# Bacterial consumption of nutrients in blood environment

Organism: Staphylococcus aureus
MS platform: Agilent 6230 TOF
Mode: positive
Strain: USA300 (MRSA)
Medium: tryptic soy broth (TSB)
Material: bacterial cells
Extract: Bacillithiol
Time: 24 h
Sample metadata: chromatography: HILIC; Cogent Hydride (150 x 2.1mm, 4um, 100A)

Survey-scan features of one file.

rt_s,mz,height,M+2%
363,183.165,3.3e4,-
363,127.098,3.1e4,-
363,87.091,3.1e4,-
363,167.120,2.9e4,-
363,155.156,2.9e4,-
363,455.117,2.8e4,-
363,143.083,2.8e4,-
363,603.346,2.4e4,40
363,243.165,2.3e4,-
363,200.124,2.1e4,-
363,409.025,1.9e4,-
363,204.154,1.8e4,-
363,170.109,1.8e4,-
363,266.083,1.6e4,-
363,258.117,1.4e4,-
363,281.171,1.4e4,-
363,222.166,1.3e4,-
363,91.057,1.0e4,-
363,398.262,9.8e3,-
363,254.036,9.1e3,-
363,398.997,6.3e3,-
363,136.130,6.0e3,-
364,216.200,4.8e4,-
364,137.108,4.1e4,-
364,99.091,2.6e4,-
364,69.045,2.2e4,-
364,83.060,2.2e4,-
364,422.233,1.8e4,-
364,205.167,1.7e4,-
364,114.091,1.2e4,-
364,426.220,1.0e4,-
364,87.055,8.4e3,-
364,169.134,7.6e3,-
365,111.090,4.5e4,-
365,73.076,3.3e4,-
365,86.096,2.1e4,-
365,378.200,1.8e4,-
366,111.054,5.4e4,-
366,129.067,5.3e4,-
366,115.086,4.7e4,-
